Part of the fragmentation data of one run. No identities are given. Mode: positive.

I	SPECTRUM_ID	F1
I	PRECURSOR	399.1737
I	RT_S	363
# m/e	height
399.1773	1.00
381.1649	0.24
337.1990	0.10
272.1542	0.10
89.0564	0.08
397.2393	0.07
350.8622	0.07
297.3062	0.06
396.0176	0.06
356.2262	0.06
385.7684	0.06
367.8686	0.06
329.2097	0.06
374.1871	0.06
383.1855	0.05
382.1612	0.05
233.0772	0.05
363.1472	0.05
$$$$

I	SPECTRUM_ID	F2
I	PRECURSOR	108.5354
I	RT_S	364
# m/e	height
98.5106	1.00
99.5308	0.58
97.0277	0.50
90.9465	0.27
98.0114	0.22
$$$$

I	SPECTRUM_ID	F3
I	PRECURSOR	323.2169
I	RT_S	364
# m/e	height
304.2991	1.00
305.0859	0.92
321.2562	0.90
85.1086	0.88
297.0619	0.62
193.1567	0.50
260.1535	0.33
242.9004	0.30
143.1064	0.19
$$$$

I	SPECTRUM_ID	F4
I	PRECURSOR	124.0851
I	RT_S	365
# m/e	height
124.0877	1.00
123.0893	0.13
$$$$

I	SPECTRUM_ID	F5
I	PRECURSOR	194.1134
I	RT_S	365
# m/e	height
167.0223	1.00
131.9711	0.87
157.0859	0.87
149.0183	0.80
174.9770	0.79
151.9392	0.70
176.9772	0.61
156.9070	0.23
$$$$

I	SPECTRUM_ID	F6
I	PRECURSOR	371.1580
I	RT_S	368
# m/e	height
371.1606	1.00
208.9651	0.26
369.2585	0.21
245.1006	0.17
360.2102	0.14
212.1720	0.13
346.2119	0.12
296.8708	0.11
201.0022	0.11
263.1162	0.10
369.3247	0.09
240.2229	0.09
251.0719	0.07
310.3020	0.07
174.9400	0.07
355.2416	0.07
$$$$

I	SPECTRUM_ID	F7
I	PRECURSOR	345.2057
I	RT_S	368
# m/e	height
345.2090	1.00
327.1980	0.71
343.1721	0.20
163.0736	0.20
177.1150	0.18
158.9702	0.16
327.3558	0.16
92.0579	0.15
209.0614	0.14
164.0802	0.13
192.8814	0.12
223.2041	0.11
194.1624	0.11
311.2696	0.09
302.1447	0.03
$$$$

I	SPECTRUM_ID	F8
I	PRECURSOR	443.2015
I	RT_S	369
# m/e	height
443.2050	1.00
363.3072	0.24
419.1808	0.16
437.1896	0.16
195.1190	0.12
438.1909	0.07
364.3067	0.05
133.0846	0.05
423.1816	0.04
401.1709	0.04
117.0939	0.03
363.2460	0.03
222.9791	0.03
365.1446	0.03
419.2549	0.03
361.2563	0.03
363.3578	0.03
414.7711	0.03
$$$$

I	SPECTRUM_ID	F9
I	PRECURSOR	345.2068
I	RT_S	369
# m/e	height
345.2094	1.00
327.2041	0.71
338.8894	0.20
254.8415	0.19
292.1742	0.16
303.9777	0.14
308.9082	0.12
340.2048	0.11
296.1518	0.11
185.0264	0.11
258.8687	0.09
287.1825	0.07
343.2002	0.06
328.2015	0.05
$$$$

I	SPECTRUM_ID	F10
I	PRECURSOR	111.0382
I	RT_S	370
# m/e	height
88.0225	1.00
91.0253	0.36
97.0292	0.34
79.0179	0.33
86.9920	0.23
99.0114	0.20
$$$$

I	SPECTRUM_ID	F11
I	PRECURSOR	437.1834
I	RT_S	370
# m/e	height
437.1863	1.00
419.1784	0.66
365.1472	0.29
401.1620	0.12
420.1797	0.10
383.1560	0.09
375.2382	0.07
287.1898	0.07
222.9737	0.07
261.1693	0.06
331.2103	0.05
427.2961	0.05
384.1552	0.05
368.0793	0.04
176.1237	0.04
366.1478	0.04
397.3423	0.03
341.2566	0.03
$$$$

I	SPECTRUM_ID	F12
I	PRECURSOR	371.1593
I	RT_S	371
# m/e	height
371.1630	1.00
369.1575	0.64
190.9513	0.51
154.9240	0.17
365.0143	0.13
192.9609	0.12
324.8597	0.11
172.9415	0.11
337.3430	0.10
335.1358	0.09
355.3266	0.09
362.8675	0.09
192.8810	0.09
333.1589	0.08
237.2032	0.08
253.1999	0.07
351.1485	0.07
271.2032	0.07
$$$$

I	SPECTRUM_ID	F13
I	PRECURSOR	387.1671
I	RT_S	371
# m/e	height
369.1614	1.00
387.1700	0.88
351.1533	0.30
190.9491	0.26
208.9614	0.21
370.1678	0.21
136.9213	0.13
333.1409	0.12
315.2358	0.09
370.8881	0.08
352.1487	0.08
359.8601	0.08
335.1643	0.07
371.1898	0.07
307.2104	0.07
172.9441	0.06
297.1639	0.06
329.2805	0.06
$$$$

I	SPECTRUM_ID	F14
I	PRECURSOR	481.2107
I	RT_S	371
# m/e	height
481.2127	1.00
419.2652	0.11
375.2426	0.09
401.2533	0.08
331.2109	0.08
243.1649	0.05
225.1574	0.05
287.1865	0.04
269.1876	0.03
402.2619	0.03
279.1877	0.03
357.2320	0.03
241.1420	0.02
261.1762	0.02
349.2269	0.02
244.1586	0.02
207.0575	0.02
313.2138	0.02
$$$$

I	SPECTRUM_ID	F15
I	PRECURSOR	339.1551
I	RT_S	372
# m/e	height
339.1581	1.00
142.9345	0.48
337.1066	0.42
308.9186	0.14
192.1622	0.13
319.2275	0.10
277.0906	0.04
300.0861	0.03
$$$$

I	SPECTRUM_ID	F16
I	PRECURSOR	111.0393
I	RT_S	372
# m/e	height
90.5269	1.00
99.5333	0.37
98.5132	0.22
89.5097	0.22
79.0152	0.20
111.0430	0.16
98.0136	0.06
$$$$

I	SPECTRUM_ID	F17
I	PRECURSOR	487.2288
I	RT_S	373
# m/e	height
487.2310	1.00
485.2084	0.13
227.1989	0.12
117.0888	0.12
133.0905	0.12
233.0637	0.11
408.3380	0.09
275.1619	0.07
407.3394	0.07
177.1109	0.07
181.1665	0.07
381.7129	0.07
340.2522	0.06
307.1284	0.06
484.2284	0.06
207.0466	0.05
245.1428	0.05
383.2789	0.05
$$$$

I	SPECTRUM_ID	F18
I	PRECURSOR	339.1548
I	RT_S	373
# m/e	height
339.1538	1.00
142.9373	0.18
310.8327	0.12
176.8947	0.06
337.0962	0.06
337.2026	0.06
337.2355	0.06
233.0647	0.05
270.9372	0.05
278.9045	0.05
225.0253	0.05
337.2757	0.05
336.9665	0.04
248.9369	0.04
$$$$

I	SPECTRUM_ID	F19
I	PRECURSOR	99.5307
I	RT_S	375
# m/e	height
88.0234	1.00
97.0309	0.41
79.0194	0.35
$$$$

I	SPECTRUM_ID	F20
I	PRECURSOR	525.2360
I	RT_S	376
# m/e	height
525.2381	1.00
445.2816	0.17
243.1660	0.09
331.2160	0.07
261.1732	0.05
287.1938	0.04
375.2359	0.04
419.2643	0.04
446.2819	0.04
233.0676	0.03
401.2541	0.03
207.0527	0.03
357.2320	0.03
189.0395	0.03
410.7394	0.02
241.1526	0.02
225.1511	0.02
420.2910	0.02
$$$$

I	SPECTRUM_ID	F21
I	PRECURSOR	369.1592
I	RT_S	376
# m/e	height
369.1602	1.00
313.8145	0.52
307.2117	0.44
190.9495	0.43
307.9019	0.42
123.1155	0.38
106.0463	0.38
309.1578	0.37
345.2006	0.36
161.1187	0.35
248.9479	0.34
318.1626	0.34
285.1616	0.34
317.2564	0.26
354.2377	0.23
300.9001	0.18
172.9598	0.09
182.9070	0.09
$$$$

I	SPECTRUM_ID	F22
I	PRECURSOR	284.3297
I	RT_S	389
# m/e	height
284.3288	1.00
265.2561	0.13
247.2420	0.09
260.9141	0.09
99.0788	0.09
191.1849	0.08
211.1267	0.08
248.9046	0.07
125.0964	0.06
214.1821	0.05
121.0984	0.05
167.1943	0.05
213.1835	0.05
149.1499	0.05
153.1261	0.05
171.1384	0.05
109.1002	0.05
210.9388	0.04
$$$$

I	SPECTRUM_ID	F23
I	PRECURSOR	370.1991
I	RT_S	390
# m/e	height
149.0227	1.00
233.1140	0.21
150.0255	0.16
234.1198	0.14
269.1035	0.13
268.1016	0.13
250.0854	0.08
370.1979	0.07
187.0751	0.07
311.8305	0.06
285.8670	0.06
362.3708	0.06
207.0747	0.05
167.0343	0.05
307.1568	0.05
227.1026	0.05
269.2149	0.05
355.9457	0.04
$$$$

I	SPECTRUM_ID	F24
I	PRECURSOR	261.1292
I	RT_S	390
# m/e	height
261.1299	1.00
231.1270	0.15
233.9153	0.10
108.0320	0.10
245.9958	0.09
$$$$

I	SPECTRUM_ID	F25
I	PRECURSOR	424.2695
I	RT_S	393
# m/e	height
424.2700	1.00
415.1777	0.52
422.2632	0.52
415.6828	0.35
219.1245	0.31
133.0853	0.26
222.0650	0.25
388.7711	0.24
405.8553	0.23
383.1837	0.22
291.8902	0.22
293.8641	0.22
365.1561	0.22
327.8635	0.21
403.8427	0.21
265.2184	0.20
414.7345	0.20
335.1466	0.19
$$$$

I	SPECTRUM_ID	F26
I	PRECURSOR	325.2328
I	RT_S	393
# m/e	height
133.0854	1.00
253.1935	0.77
285.2798	0.76
279.9108	0.74
105.0678	0.69
131.0007	0.68
235.0415	0.68
302.0569	0.58
236.2372	0.53
290.9576	0.48
217.0388	0.45
111.0783	0.20
$$$$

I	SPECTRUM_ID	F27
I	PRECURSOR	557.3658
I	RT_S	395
# m/e	height
255.2373	1.00
539.4121	0.86
502.4859	0.62
324.1932	0.60
461.2435	0.60
540.4083	0.58
359.2527	0.55
501.0705	0.54
529.2833	0.52
243.1207	0.46
467.8582	0.45
554.9868	0.45
133.0841	0.44
475.2588	0.43
177.1117	0.42
277.0090	0.42
256.2322	0.42
358.8419	0.41
$$$$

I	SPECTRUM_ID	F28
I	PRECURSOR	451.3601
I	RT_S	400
# m/e	height
433.1945	1.00
415.1785	0.55
397.1776	0.44
295.1407	0.43
178.1136	0.40
282.1932	0.38
258.2467	0.33
216.1062	0.33
385.1770	0.33
367.1769	0.30
383.1718	0.30
449.2536	0.29
133.0845	0.27
433.2295	0.27
140.0685	0.26
265.1698	0.25
339.2523	0.25
428.4970	0.25
$$$$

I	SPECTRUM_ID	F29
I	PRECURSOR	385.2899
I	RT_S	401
# m/e	height
385.2900	1.00
383.1870	0.44
362.2904	0.06
367.2200	0.06
142.9387	0.06
324.3268	0.05
123.1168	0.05
354.8428	0.04
286.8829	0.04
255.8699	0.03
345.1371	0.03
$$$$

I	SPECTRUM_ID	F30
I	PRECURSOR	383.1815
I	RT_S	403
# m/e	height
383.1841	1.00
303.2259	0.13
356.8792	0.09
186.1195	0.09
185.1807	0.08
361.2310	0.07
354.9103	0.06
199.0498	0.06
231.1018	0.06
346.8172	0.05
381.1954	0.04
381.2934	0.04
142.9347	0.03
313.9542	0.01
$$$$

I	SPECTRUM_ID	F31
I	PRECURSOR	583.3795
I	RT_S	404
# m/e	height
583.3790	1.00
281.2454	0.34
133.0835	0.32
89.0608	0.23
282.2535	0.21
177.1097	0.20
232.1307	0.19
283.2633	0.17
328.1566	0.15
309.2838	0.15
262.1394	0.15
416.2234	0.13
579.9239	0.13
102.0671	0.12
277.0929	0.11
581.6718	0.11
207.0519	0.10
567.9861	0.10
$$$$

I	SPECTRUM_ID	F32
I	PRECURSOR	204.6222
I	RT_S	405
# m/e	height
121.0982	1.00
167.0207	0.70
169.1607	0.69
149.0107	0.66
131.0008	0.59
177.1156	0.31
95.0841	0.31
193.1169	0.29
187.1129	0.28
151.0103	0.20
164.1087	0.14
$$$$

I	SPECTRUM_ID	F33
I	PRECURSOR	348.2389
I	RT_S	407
# m/e	height
292.8344	1.00
311.2643	0.88
313.2165	0.72
107.0823	0.71
346.2066	0.70
312.2630	0.69
321.3843	0.67
348.2417	0.64
201.1499	0.57
261.2170	0.57
331.2240	0.50
333.2704	0.45
331.3080	0.42
311.8986	0.38
241.9408	0.21
101.0765	0.16
$$$$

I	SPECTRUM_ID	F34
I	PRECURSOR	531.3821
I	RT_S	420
# m/e	height
531.3897	1.00
529.3614	0.42
507.4900	0.31
277.0937	0.31
311.2889	0.31
97.1062	0.25
221.1387	0.24
283.2651	0.22
471.2256	0.18
131.0590	0.18
235.1643	0.18
489.0031	0.18
295.2539	0.17
472.2477	0.17
283.9127	0.17
137.1321	0.16
295.2763	0.16
307.1429	0.16
$$$$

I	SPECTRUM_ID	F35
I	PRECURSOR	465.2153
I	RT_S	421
# m/e	height
465.2201	1.00
383.3072	0.35
403.2699	0.33
271.1876	0.29
289.2073	0.22
369.2981	0.17
376.8674	0.16
361.2773	0.16
255.2403	0.15
324.1038	0.14
177.1167	0.14
331.2215	0.13
429.9003	0.13
269.2421	0.12
145.0506	0.12
167.0526	0.12
213.8813	0.12
374.8230	0.12
$$$$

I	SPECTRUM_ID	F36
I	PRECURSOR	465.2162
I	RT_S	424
# m/e	height
465.2214	1.00
403.2596	0.35
449.2511	0.22
369.2986	0.21
370.2959	0.21
359.2493	0.20
271.1894	0.18
463.3253	0.16
269.1757	0.16
385.2608	0.15
341.2593	0.11
407.8979	0.11
333.2269	0.11
360.2409	0.10
282.2332	0.09
287.1786	0.09
307.2281	0.09
351.2353	0.09
$$$$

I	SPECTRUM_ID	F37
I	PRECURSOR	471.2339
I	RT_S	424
# m/e	height
471.2345	1.00
391.3411	0.27
439.2606	0.06
459.3041	0.05
249.0325	0.05
389.2824	0.04
142.9415	0.04
265.2451	0.04
457.4901	0.04
293.2381	0.04
468.2514	0.04
392.2821	0.04
468.2154	0.04
469.2970	0.04
293.2121	0.04
217.1080	0.03
450.0401	0.03
469.3407	0.03
$$$$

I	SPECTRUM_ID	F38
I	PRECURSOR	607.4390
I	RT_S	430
# m/e	height
281.2471	1.00
133.0825	0.20
282.2479	0.17
607.4360	0.15
219.2075	0.07
415.2552	0.05
$$$$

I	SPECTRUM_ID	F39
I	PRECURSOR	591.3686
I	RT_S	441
# m/e	height
591.3701	1.00
283.2599	0.27
221.1359	0.14
384.8449	0.13
423.2170	0.13
325.3225	0.13
181.1669	0.13
455.2073	0.13
191.1755	0.12
295.2666	0.12
580.8868	0.12
237.1226	0.11
587.4465	0.11
297.2790	0.10
297.2477	0.10
479.2494	0.10
543.9116	0.10
580.3872	0.10
$$$$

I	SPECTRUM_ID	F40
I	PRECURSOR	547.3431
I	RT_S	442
# m/e	height
547.3415	1.00
283.2750	0.31
284.2736	0.18
544.3342	0.16
545.4103	0.16
537.0049	0.15
524.6452	0.15
295.2588	0.14
333.8452	0.13
205.2002	0.12
327.2994	0.11
417.2323	0.11
504.8294	0.10
120.0878	0.10
133.9711	0.10
500.8600	0.10
277.0966	0.10
119.0816	0.09
$$$$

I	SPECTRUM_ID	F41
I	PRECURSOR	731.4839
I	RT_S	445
# m/e	height
731.4922	1.00
633.4543	0.07
729.3947	0.05
463.2479	0.05
166.0932	0.05
219.1756	0.04
713.7307	0.04
677.5098	0.04
680.4714	0.04
265.0920	0.04
345.2450	0.04
597.8340	0.04
428.8457	0.03
93.0740	0.03
481.3109	0.03
634.4588	0.03
311.2371	0.03
249.1671	0.03
$$$$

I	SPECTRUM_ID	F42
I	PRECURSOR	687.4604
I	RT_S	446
# m/e	height
687.4657	1.00
297.2765	0.06
309.2801	0.03
672.8839	0.03
420.2337	0.02
589.4144	0.02
313.1158	0.02
677.8732	0.02
135.0930	0.02
298.2824	0.02
163.1157	0.02
513.6266	0.02
667.4833	0.02
133.0845	0.02
337.3123	0.02
421.2354	0.02
487.3341	0.02
250.0139	0.02
$$$$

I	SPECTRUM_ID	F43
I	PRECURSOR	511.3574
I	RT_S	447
# m/e	height
511.3604	1.00
370.2798	0.07
493.4014	0.06
205.0429	0.06
187.0961	0.06
321.9196	0.05
441.2181	0.05
340.9322	0.05
434.8121	0.05
493.9251	0.05
507.4885	0.05
163.9054	0.04
330.6556	0.04
467.2732	0.04
368.8105	0.04
222.9016	0.04
509.2589	0.04
476.1820	0.04
$$$$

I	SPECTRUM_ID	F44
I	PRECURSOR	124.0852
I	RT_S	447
# m/e	height
124.0886	1.00
123.0898	0.11
$$$$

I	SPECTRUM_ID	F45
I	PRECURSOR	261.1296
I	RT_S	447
# m/e	height
261.1291	1.00
245.0432	0.09
203.0122	0.07
245.1509	0.07
184.1319	0.06
184.8842	0.04
$$$$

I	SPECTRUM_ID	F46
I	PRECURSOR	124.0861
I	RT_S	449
# m/e	height
124.0860	1.00
124.0389	0.17
123.0898	0.09
$$$$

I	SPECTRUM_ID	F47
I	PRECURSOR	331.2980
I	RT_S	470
# m/e	height
331.3003	1.00
329.2914	0.29
313.2813	0.28
198.0863	0.23
304.1806	0.20
285.8144	0.19
315.1834	0.17
329.1993	0.17
200.9549	0.12
$$$$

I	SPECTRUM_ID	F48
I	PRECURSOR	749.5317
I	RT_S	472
# m/e	height
749.5377	1.00
747.5276	0.70
747.4436	0.29
287.1935	0.21
418.2852	0.21
209.0702	0.19
380.3655	0.19
690.4104	0.18
732.8870	0.18
581.3450	0.17
175.1432	0.16
739.2463	0.16
333.7939	0.16
482.6683	0.15
249.1388	0.15
305.1524	0.14
254.2474	0.13
546.8142	0.11
$$$$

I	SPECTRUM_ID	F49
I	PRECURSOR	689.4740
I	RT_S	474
# m/e	height
689.4810	1.00
687.4633	0.14
685.7600	0.09
686.0857	0.08
237.8887	0.06
559.2169	0.06
328.7087	0.06
250.9907	0.05
462.3175	0.05
670.5022	0.05
533.2936	0.05
175.0720	0.04
685.9209	0.04
402.2937	0.04
464.7286	0.04
580.7316	0.04
239.2387	0.04
123.1131	0.04
$$$$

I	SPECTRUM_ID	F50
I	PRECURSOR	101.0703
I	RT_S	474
# m/e	height
101.0727	1.00
101.1008	0.15
$$$$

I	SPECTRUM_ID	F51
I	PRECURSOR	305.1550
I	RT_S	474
# m/e	height
305.1550	1.00
150.1097	0.12
117.9587	0.11
292.1804	0.08
263.8888	0.08
280.8571	0.06
300.7817	0.03
236.9748	0.02
$$$$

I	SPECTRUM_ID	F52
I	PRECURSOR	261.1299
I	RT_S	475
# m/e	height
261.1326	1.00
220.1701	0.16
91.9792	0.10
221.1485	0.08
$$$$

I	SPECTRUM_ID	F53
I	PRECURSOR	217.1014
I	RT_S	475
# m/e	height
217.1041	1.00
161.1112	0.27
204.1211	0.22
194.9582	0.19
176.1210	0.18
$$$$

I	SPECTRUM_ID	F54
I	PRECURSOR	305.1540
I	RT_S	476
# m/e	height
305.1566	1.00
218.9416	0.07
281.9060	0.06
212.2398	0.06
162.9055	0.04
235.8954	0.04
302.9591	0.04
233.8994	0.04
303.2285	0.04
264.8775	0.03
218.9006	0.02
$$$$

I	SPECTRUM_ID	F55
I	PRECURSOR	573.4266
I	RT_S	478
# m/e	height
571.4250	1.00
537.9987	0.56
536.9949	0.52
540.0032	0.49
258.1642	0.45
184.1274	0.44
407.3554	0.42
391.0587	0.40
358.2682	0.38
115.9642	0.37
527.9925	0.37
196.9954	0.36
244.8609	0.35
285.2139	0.32
498.7954	0.32
553.0229	0.31
402.8549	0.30
570.4084	0.30
$$$$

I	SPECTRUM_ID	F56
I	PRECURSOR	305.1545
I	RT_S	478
# m/e	height
305.1551	1.00
118.0896	0.10
281.8935	0.08
204.8712	0.07
180.9225	0.06
224.8610	0.06
185.8991	0.06
300.2228	0.04
162.9067	0.03
$$$$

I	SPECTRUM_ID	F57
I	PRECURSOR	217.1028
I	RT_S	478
# m/e	height
176.9510	1.00
$$$$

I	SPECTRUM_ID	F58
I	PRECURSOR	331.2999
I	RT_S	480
# m/e	height
331.3046	1.00
135.0823	0.28
284.8026	0.17
329.2404	0.17
255.8995	0.15
313.2860	0.15
312.8064	0.10
180.9156	0.10
311.1586	0.09
260.8822	0.09
309.9166	0.08
162.9080	0.06
273.1218	0.04
$$$$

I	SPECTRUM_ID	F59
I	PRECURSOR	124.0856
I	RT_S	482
# m/e	height
124.0866	1.00
123.0866	0.15
124.0354	0.05
$$$$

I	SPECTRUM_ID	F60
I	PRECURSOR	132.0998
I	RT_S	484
# m/e	height
86.0971	1.00
97.0269	0.32
109.0141	0.29
117.9572	0.13
117.9748	0.09
$$$$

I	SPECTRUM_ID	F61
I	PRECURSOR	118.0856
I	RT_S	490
# m/e	height
118.0849	1.00
117.0642	0.13
$$$$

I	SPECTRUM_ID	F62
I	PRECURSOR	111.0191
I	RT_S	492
# m/e	height
84.9458	1.00
101.0109	0.62
97.0073	0.49
$$$$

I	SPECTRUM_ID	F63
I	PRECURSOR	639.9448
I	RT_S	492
# m/e	height
639.9405	1.00
419.2196	0.52
341.3412	0.34
177.1184	0.33
297.2886	0.27
505.2833	0.26
265.1709	0.25
455.3313	0.25
509.2912	0.25
631.9507	0.25
637.9740	0.25
144.0758	0.25
298.1632	0.24
460.7888	0.24
283.1806	0.22
169.1950	0.22
267.1545	0.22
421.2339	0.22
$$$$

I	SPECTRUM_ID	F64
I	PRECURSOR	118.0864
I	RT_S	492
# m/e	height
118.0831	1.00
$$$$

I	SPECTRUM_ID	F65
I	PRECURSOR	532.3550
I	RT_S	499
# m/e	height
532.3532	1.00
480.4980	0.24
90.0624	0.23
196.8720	0.23
289.1586	0.23
503.7523	0.22
158.9604	0.22
530.3393	0.22
189.0508	0.20
468.8251	0.17
433.7259	0.16
449.6700	0.16
521.3660	0.16
525.2733	0.16
484.7050	0.15
143.8808	0.14
301.2620	0.13
386.3694	0.12
$$$$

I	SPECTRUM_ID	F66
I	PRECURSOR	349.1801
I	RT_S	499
# m/e	height
349.1823	1.00
338.2688	0.15
307.1188	0.15
222.9757	0.11
278.9634	0.11
303.8548	0.11
90.9668	0.10
284.8089	0.09
$$$$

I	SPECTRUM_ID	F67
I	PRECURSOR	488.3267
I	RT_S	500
# m/e	height
488.3329	1.00
177.1109	0.32
470.1089	0.17
301.1482	0.13
404.7489	0.12
355.2250	0.12
478.3525	0.11
217.8982	0.11
169.2029	0.09
486.4405	0.09
151.1263	0.08
341.3383	0.08
85.0951	0.07
353.8441	0.06
430.3980	0.05
424.9428	0.04
446.4561	0.03
409.1857	0.03
$$$$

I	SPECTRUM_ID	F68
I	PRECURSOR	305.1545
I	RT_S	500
# m/e	height
305.1544	1.00
80.9483	0.13
107.0476	0.09
234.8989	0.09
279.9057	0.07
262.8978	0.06
$$$$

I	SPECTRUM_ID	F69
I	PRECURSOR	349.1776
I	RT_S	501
# m/e	height
349.1801	1.00
178.8788	0.14
312.8394	0.14
347.3132	0.10
192.9010	0.08
248.1699	0.03
$$$$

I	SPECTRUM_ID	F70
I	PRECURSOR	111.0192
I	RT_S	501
# m/e	height
109.0185	1.00
100.0126	0.90
98.0081	0.81
$$$$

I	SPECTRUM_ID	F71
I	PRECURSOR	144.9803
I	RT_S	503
# m/e	height
144.9812	1.00
103.9462	0.12
117.9611	0.09
$$$$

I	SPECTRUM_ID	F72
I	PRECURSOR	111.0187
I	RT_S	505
# m/e	height
100.0120	1.00
97.0813	0.45
98.9620	0.42
106.0129	0.40
$$$$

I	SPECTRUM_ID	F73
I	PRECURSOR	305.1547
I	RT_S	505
# m/e	height
305.1556	1.00
303.1754	0.11
158.9627	0.11
217.8612	0.07
281.9023	0.06
263.8885	0.06
286.2888	0.05
255.8931	0.04
303.1395	0.03
$$$$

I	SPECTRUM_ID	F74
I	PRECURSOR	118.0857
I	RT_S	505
# m/e	height
118.0855	1.00
118.1259	0.15
118.1049	0.13
$$$$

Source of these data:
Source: Homo sapiens
Acquired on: maXis
Preparation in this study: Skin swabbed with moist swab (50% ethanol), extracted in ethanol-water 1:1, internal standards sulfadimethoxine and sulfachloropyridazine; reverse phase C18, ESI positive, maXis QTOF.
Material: facial skin swab
Method: C18 reverse phase, ESI positive, maXis
Extract: ethanol-water 1:1
Clinical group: healthy
Project: Shiseido skin samples
Accession: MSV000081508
